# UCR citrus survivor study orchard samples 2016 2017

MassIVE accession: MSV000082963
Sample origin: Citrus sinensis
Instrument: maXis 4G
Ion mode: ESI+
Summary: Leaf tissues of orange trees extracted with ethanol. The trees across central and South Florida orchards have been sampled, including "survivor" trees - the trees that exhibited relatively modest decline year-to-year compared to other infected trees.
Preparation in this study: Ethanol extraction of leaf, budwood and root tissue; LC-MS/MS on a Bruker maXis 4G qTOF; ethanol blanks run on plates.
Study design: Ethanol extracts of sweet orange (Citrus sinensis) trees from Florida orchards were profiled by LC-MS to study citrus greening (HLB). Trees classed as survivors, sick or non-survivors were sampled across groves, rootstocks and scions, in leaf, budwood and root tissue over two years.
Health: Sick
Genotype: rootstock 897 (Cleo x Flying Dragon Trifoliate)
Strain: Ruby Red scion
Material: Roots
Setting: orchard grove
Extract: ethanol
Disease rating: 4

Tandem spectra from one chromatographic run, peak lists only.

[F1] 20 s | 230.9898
116.0676,86%;
142.0850,38%;
175.0379,29%;
176.0458,29%;
191.0404,37%;
209.0520,24%;
214.0656,33%;
229.0802,50%;
229.1586,54%;
230.9933,100%

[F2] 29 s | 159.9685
102.9947,37%;
113.9615,25%;
114.9602,31%;
114.9974,24%;
117.0579,37%;
124.0292,45%;
128.0258,100%;
130.9290,25%;
141.9539,51%;
159.9698,89%

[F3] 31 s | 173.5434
97.0333,18%;
109.0275,7%;
113.0185,6%;
117.0202,6%;
142.9980,7%;
150.0125,21%;
153.0230,6%;
162.0391,15%;
171.0424,100%;
172.0405,10%

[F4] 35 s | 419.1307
85.0274,27%;
127.0385,31%;
145.0475,34%;
203.0173,30%;
221.0272,15%;
234.0569,20%;
286.0816,100%;
339.0285,15%;
409.1037,74%;
410.1042,19%

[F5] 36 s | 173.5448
104.0096,5%;
115.0031,6%;
128.0240,13%;
133.0165,7%;
148.0367,5%;
150.0164,15%;
161.0129,5%;
162.0363,37%;
164.9605,5%;
171.0418,100%

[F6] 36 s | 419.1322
81.0296,22%;
127.0395,31%;
145.0499,69%;
160.0723,23%;
185.0130,21%;
191.1222,23%;
203.0206,36%;
221.0319,25%;
286.0807,53%;
409.1026,100%

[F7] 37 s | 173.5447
115.0111,2%;
116.9858,3%;
119.0177,4%;
126.0295,2%;
128.0239,6%;
132.0267,2%;
150.0120,4%;
162.0371,23%;
162.1959,2%;
171.0414,100%

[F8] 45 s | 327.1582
149.0836,29%;
151.0810,31%;
192.9039,29%;
239.0708,55%;
254.0956,58%;
255.0618,34%;
259.0948,52%;
271.1003,100%;
280.0992,30%;
297.1112,48%

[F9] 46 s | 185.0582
107.0555,4%;
126.0102,35%;
127.0125,2%;
128.0084,4%;
133.9822,2%;
142.9822,2%;
143.0383,3%;
172.9694,4%;
181.9534,4%;
185.0586,100%

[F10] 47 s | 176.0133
102.9697,76%;
116.9755,100%;
129.0274,89%;
130.9636,73%;
138.9352,49%;
142.9947,59%;
149.0230,57%;
150.0076,43%;
156.9730,70%;
158.9588,46%

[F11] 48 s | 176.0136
131.0352,48%;
138.9548,73%;
143.9926,38%;
150.0054,46%;
157.9836,44%;
158.0052,100%;
158.9718,37%;
164.9804,48%;
173.0570,75%;
176.0109,48%

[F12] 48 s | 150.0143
74.9747,13%;
84.9610,26%;
98.9945,10%;
103.0481,15%;
105.0322,10%;
123.0419,13%;
127.0115,27%;
131.0475,13%;
131.0667,11%;
150.0147,100%

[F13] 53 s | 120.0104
78.9848,11%;
96.9942,13%;
120.0110,100%

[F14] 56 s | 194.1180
115.9997,11%;
120.9585,10%;
135.0418,21%;
161.0324,12%;
165.0449,9%;
166.0922,10%;
170.0445,25%;
170.9736,8%;
173.0441,11%;
194.1197,100%

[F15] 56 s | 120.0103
96.9949,45%;
111.9672,7%;
120.0103,100%

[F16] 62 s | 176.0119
84.9440,46%;
99.0043,54%;
125.0006,100%;
129.0155,59%;
156.9666,51%;
157.9983,87%;
159.9756,90%

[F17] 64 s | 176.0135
120.0177,40%;
122.0201,42%;
124.0104,49%;
130.0211,47%;
133.9764,51%;
137.0050,53%;
149.9763,51%;
157.9769,36%;
166.9848,38%;
176.0104,100%

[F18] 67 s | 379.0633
147.0431,14%;
148.0442,5%;
169.0217,5%;
201.0772,4%;
205.9874,4%;
233.0270,27%;
242.0087,4%;
251.0696,4%;
347.0031,4%;
379.0645,100%

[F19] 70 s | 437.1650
239.0154,7%;
257.0396,15%;
281.0329,13%;
303.9933,7%;
389.0370,13%;
394.0937,7%;
409.0177,7%;
413.0396,11%;
421.2599,7%;
437.1660,100%

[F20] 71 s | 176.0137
87.0055,41%;
114.9701,59%;
139.0152,36%;
150.0160,64%;
151.9901,31%;
152.9541,39%;
153.0357,52%;
156.9609,100%;
162.0123,69%;
176.0122,39%

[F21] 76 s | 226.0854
126.0090,24%;
131.0463,12%;
167.0692,11%;
183.0634,18%;
186.0516,12%;
201.8041,13%;
209.1279,12%;
213.0523,12%;
214.0630,12%;
226.0846,100%

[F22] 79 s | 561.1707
118.0673,3%;
132.0793,4%;
144.0809,9%;
146.0601,33%;
147.0570,3%;
159.0888,4%;
188.0700,98%;
189.0731,19%;
205.0965,100%;
206.0999,19%

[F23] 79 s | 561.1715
132.0807,4%;
144.0792,5%;
146.0583,14%;
147.0412,3%;
159.0911,4%;
170.0594,2%;
188.0706,96%;
189.0741,13%;
205.0970,100%;
206.0991,13%

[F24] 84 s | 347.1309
147.0432,9%;
157.1375,7%;
166.0483,16%;
167.0521,10%;
203.0564,13%;
292.0550,8%;
301.1283,10%;
313.0377,8%;
345.1064,9%;
347.1284,100%

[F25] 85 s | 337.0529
81.0686,2%;
85.0277,3%;
106.0401,2%;
147.0437,45%;
148.0478,3%;
231.0139,3%;
278.1104,3%;
291.0820,2%;
314.9037,3%;
337.0518,100%

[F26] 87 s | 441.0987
120.0792,6%;
192.0397,8%;
213.0738,4%;
227.0577,5%;
271.0495,5%;
274.0655,4%;
280.1117,5%;
397.1110,20%;
439.0800,5%;
441.0999,100%

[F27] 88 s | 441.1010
97.1036,13%;
107.0852,19%;
126.0134,14%;
171.0893,13%;
242.9993,14%;
257.2143,13%;
283.0559,13%;
411.0964,13%;
439.1894,13%;
441.0962,100%

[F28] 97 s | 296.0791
105.0316,17%;
112.9933,7%;
143.0037,6%;
163.0379,100%;
164.0415,10%;
219.0157,11%;
237.0312,10%;
273.0280,6%;
273.0622,60%;
274.0640,6%

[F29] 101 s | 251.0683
117.0359,31%;
145.0259,41%;
161.9838,47%;
177.0589,51%;
195.0628,48%;
202.0941,31%;
209.0615,100%;
209.1314,31%;
211.0107,51%;
236.1792,33%

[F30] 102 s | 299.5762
193.0482,100%;
215.0396,10%;
219.0207,10%;
237.0279,17%;
251.9951,13%;
279.0215,11%;
279.0617,100%;
280.0667,20%;
288.0710,11%;
297.0811,12%
